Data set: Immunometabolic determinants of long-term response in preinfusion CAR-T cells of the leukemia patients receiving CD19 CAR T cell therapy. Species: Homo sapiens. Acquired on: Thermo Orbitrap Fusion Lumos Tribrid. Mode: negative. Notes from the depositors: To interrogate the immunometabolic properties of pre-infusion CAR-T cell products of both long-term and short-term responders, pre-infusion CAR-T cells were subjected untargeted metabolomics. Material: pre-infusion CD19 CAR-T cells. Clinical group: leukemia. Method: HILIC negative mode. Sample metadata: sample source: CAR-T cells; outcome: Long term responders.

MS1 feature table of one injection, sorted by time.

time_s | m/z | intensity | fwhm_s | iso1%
378 | 372.038 | 5.6e4 | 3 | -
378 | 118.023 | 4.4e4 | 8 | -
378 | 641.074 | 4.0e4 | 3 | -
378 | 350.056 | 4.0e4 | 3 | -
378 | 303.034 | 3.9e4 | 3 | -
378 | 372.987 | 3.7e4 | 3 | -
378 | 257.028 | 3.2e4 | 6 | -
378 | 535.014 | 2.9e4 | 3 | -
378 | 409.112 | 2.2e5 | 3 | 16
378 | 261.053 | 1.2e5 | 5 | -
378 | 86.051 | 1.2e5 | 3 | -
378 | 323.037 | 9.3e4 | 3 | -
378 | 281.052 | 4.7e4 | 3 | -
378 | 263.066 | 3.1e4 | 4 | -
379 | 355.042 | 4.4e4 | 5 | -
379 | 120.707 | 3.9e4 | 4 | -
379 | 134.895 | 2.8e4 | 5 | -
379 | 119.032 | 2.9e5 | 5 | -
379 | 483.102 | 2.9e5 | 5 | 11
379 | 505.084 | 1.8e5 | 5 | -
379 | 264.072 | 1.4e5 | 5 | -
379 | 118.026 | 1.1e5 | 4 | -
379 | 397.027 | 7.2e4 | 6 | -
379 | 649.119 | 6.6e4 | 4 | -
379 | 202.107 | 6.5e4 | 2 | -
379 | 338.064 | 6.0e4 | 6 | -
379 | 121.383 | 3.7e4 | 3 | -
379 | 482.098 | 2.7e4 | 4 | -
380 | 202.093 | 2.7e5 | 11 | -
380 | 202.096 | 2.0e5 | 4 | -
380 | 76.048 | 1.6e5 | 5 | -
380 | 202.058 | 1.6e5 | 7 | -
380 | 201.685 | 1.1e5 | 6 | -
380 | 202.102 | 1.0e5 | 8 | -
380 | 181.000 | 6.6e4 | 6 | -
380 | 627.137 | 5.1e4 | 3 | -
380 | 439.138 | 4.6e4 | 2 | -
380 | 671.101 | 4.3e4 | 4 | -
380 | 313.062 | 4.1e4 | 4 | -
380 | 333.061 | 3.9e4 | 4 | -
380 | 461.121 | 3.3e4 | 4 | -
380 | 402.065 | 3.0e4 | 4 | -
380 | 235.038 | 2.9e4 | 4 | -
380 | 541.061 | 2.8e4 | 5 | -
381 | 105.074 | 9.6e4 | 4 | -
381 | 316.082 | 8.6e4 | 4 | -
381 | 258.030 | 8.2e4 | 7 | -
381 | 294.100 | 6.9e4 | 4 | -
381 | 150.816 | 6.6e4 | 5 | -
381 | 229.048 | 6.1e4 | 4 | -
381 | 424.046 | 5.6e4 | 5 | -
381 | 101.021 | 4.8e4 | 5 | -
381 | 563.043 | 4.8e4 | 5 | -
381 | 679.145 | 4.4e4 | 4 | -
381 | 250.996 | 3.8e4 | 5 | -
381 | 232.038 | 3.5e4 | 6 | -
381 | 513.129 | 2.9e5 | 4 | -
381 | 303.124 | 1.9e5 | 5 | -
381 | 330.111 | 1.3e5 | 5 | -
381 | 87.064 | 8.9e4 | 4 | -
381 | 133.060 | 6.3e4 | 4 | -
381 | 257.019 | 5.8e4 | 6 | -
381 | 149.064 | 3.7e4 | 4 | -
381 | 151.327 | 3.6e4 | 3 | -
381 | 548.136 | 3.6e4 | 4 | -
381 | 454.073 | 3.1e4 | 5 | -
381 | 234.158 | 3.0e4 | 8 | -
382 | 535.110 | 1.6e5 | 5 | -
382 | 202.099 | 1.5e5 | 9 | -
382 | 346.109 | 1.2e5 | 4 | -
382 | 202.050 | 8.2e4 | 6 | -
382 | 202.476 | 7.5e4 | 5 | -
382 | 202.113 | 5.7e4 | 5 | -
382 | 709.171 | 5.4e4 | 3 | -
382 | 385.069 | 4.4e4 | 4 | -
382 | 211.026 | 3.7e4 | 5 | -
382 | 189.026 | 3.5e4 | 6 | -
382 | 701.128 | 3.4e4 | 4 | -
382 | 543.155 | 2.1e5 | 3 | -
382 | 172.049 | 1.3e5 | 5 | -
382 | 209.029 | 1.3e5 | 5 | -
382 | 368.091 | 1.2e5 | 5 | -
382 | 427.053 | 7.0e4 | 5 | -
382 | 233.008 | 6.1e4 | 7 | -
382 | 324.128 | 5.9e4 | 3 | -
382 | 355.132 | 5.8e4 | 3 | -
382 | 284.046 | 5.2e4 | 3 | -
382 | 333.150 | 4.8e4 | 5 | -
382 | 578.161 | 4.6e4 | 3 | -
382 | 178.292 | 4.2e4 | 8 | -
382 | 731.152 | 3.8e4 | 2 | -
382 | 271.030 | 3.4e4 | 3 | -
382 | 593.069 | 3.0e4 | 4 | -
382 | 739.197 | 3.0e4 | 2 | -
383 | 202.061 | 3.0e5 | 7 | -
383 | 565.136 | 1.9e5 | 3 | -
383 | 231.011 | 1.6e5 | 7 | -
383 | 233.074 | 1.5e5 | 5 | -
383 | 382.119 | 1.2e5 | 9 | -
383 | 236.048 | 9.2e4 | 5 | -
383 | 360.137 | 9.1e4 | 6 | -
383 | 320.030 | 8.2e4 | 5 | -
383 | 201.071 | 6.7e4 | 9 | -
383 | 254.052 | 4.5e4 | 6 | -
383 | 260.997 | 3.4e4 | 60 | -
383 | 144.030 | 3.4e4 | 35 | -
383 | 761.180 | 2.8e4 | 3 | -
383 | 175.057 | 2.7e4 | 4 | -
383 | 307.032 | 1.4e5 | 5 | -
383 | 451.098 | 1.1e5 | 4 | -
383 | 368.156 | 1.0e5 | 7 | -
383 | 421.071 | 7.9e4 | 4 | -
383 | 347.017 | 4.2e4 | 7 | -
383 | 503.073 | 3.6e4 | 6 | -
383 | 89.814 | 3.5e4 | 11 | -
383 | 352.093 | 3.3e4 | 10 | -
383 | 647.140 | 2.9e4 | 2 | -
384 | 337.059 | 3.1e5 | 6 | -
384 | 244.067 | 2.7e5 | 10 | 8
384 | 99.009 | 7.3e4 | 3 | -
384 | 370.869 | 7.1e4 | 9 | -
384 | 295.064 | 5.5e4 | 7 | -
384 | 142.087 | 5.4e4 | 10 | -
384 | 501.065 | 5.2e4 | 5 | -
384 | 313.014 | 4.1e4 | 5 | -
384 | 533.101 | 4.1e4 | 3 | -
385 | 127.001 | 1.4e5 | 8 | -
385 | 419.062 | 1.1e5 | 6 | -
385 | 194.989 | 6.5e4 | 10 | -
385 | 464.122 | 3.7e4 | 6 | -
385 | 472.985 | 2.7e4 | 6 | -
385 | 469.029 | 5.6e4 | 5 | -
385 | 202.105 | 5.2e4 | 9 | -
385 | 390.982 | 3.9e4 | 6 | -
386 | 305.023 | 3.1e5 | 6 | 10
386 | 387.026 | 1.6e5 | 6 | 14
386 | 173.004 | 4.5e4 | 7 | -
386 | 124.077 | 3.0e4 | 9 | -
386 | 127.997 | 2.8e4 | 9 | -
386 | 116.973 | 1.6e5 | 9 | -
386 | 232.979 | 3.8e4 | 6 | -
386 | 432.086 | 3.5e4 | 5 | -
386 | 293.891 | 2.8e4 | 7 | -
387 | 91.030 | 1.2e5 | 13 | -
387 | 118.970 | 6.4e4 | 7 | -
387 | 276.943 | 5.9e4 | 6 | -
387 | 201.682 | 5.7e4 | 12 | -
387 | 334.938 | 5.4e4 | 7 | -
387 | 336.910 | 4.4e4 | 6 | -
387 | 440.949 | 4.2e4 | 6 | -
387 | 208.059 | 4.1e4 | 6 | -
387 | 267.065 | 3.7e4 | 7 | -
387 | 396.931 | 3.4e4 | 5 | -
387 | 328.959 | 2.7e4 | 6 | -
387 | 418.913 | 2.7e4 | 5 | -
387 | 358.946 | 6.6e4 | 6 | -
387 | 202.055 | 6.4e4 | 4 | -
387 | 113.989 | 4.1e4 | 12 | -
387 | 336.964 | 3.8e4 | 6 | -
387 | 246.033 | 3.5e4 | 6 | -
387 | 374.894 | 2.8e4 | 7 | -
388 | 254.961 | 1.5e5 | 7 | -
388 | 310.902 | 8.4e4 | 7 | -
388 | 350.083 | 7.9e4 | 6 | -
388 | 119.947 | 6.4e4 | 6 | -
388 | 236.953 | 4.2e4 | 6 | -
388 | 268.901 | 2.8e4 | 6 | -
388 | 197.964 | 2.8e4 | 6 | -
388 | 210.931 | 1.6e5 | 7 | -
388 | 286.912 | 1.4e5 | 7 | -
388 | 292.891 | 1.3e5 | 8 | -
388 | 235.954 | 1.2e5 | 6 | -
388 | 250.981 | 1.1e5 | 6 | -
388 | 244.036 | 9.7e4 | 7 | -
388 | 314.928 | 9.5e4 | 7 | -
388 | 233.924 | 7.7e4 | 8 | -
388 | 173.958 | 7.5e4 | 8 | -
388 | 96.976 | 7.3e4 | 9 | -
388 | 288.909 | 6.5e4 | 6 | -
388 | 292.946 | 6.5e4 | 7 | -
388 | 313.931 | 5.9e4 | 5 | -
388 | 234.922 | 5.3e4 | 7 | -
388 | 360.042 | 5.3e4 | 7 | -
388 | 278.997 | 4.3e4 | 5 | -
388 | 252.978 | 4.2e4 | 6 | -
388 | 209.934 | 4.2e4 | 6 | -
388 | 395.144 | 3.9e4 | 5 | -
388 | 202.044 | 3.8e4 | 6 | -
388 | 168.067 | 3.2e4 | 11 | -
388 | 338.964 | 3.2e4 | 5 | -
388 | 92.928 | 2.9e4 | 5 | -
388 | 315.927 | 2.8e4 | 6 | -
388 | 299.006 | 2.8e4 | 5 | -
388 | 121.944 | 2.7e4 | 6 | -
389 | 154.947 | 1.8e5 | 9 | -
389 | 271.055 | 1.6e5 | 7 | 11
389 | 256.961 | 1.6e5 | 7 | -
389 | 99.009 | 8.1e4 | 5 | -
389 | 141.024 | 7.0e4 | 4 | -
389 | 174.955 | 5.6e4 | 8 | -
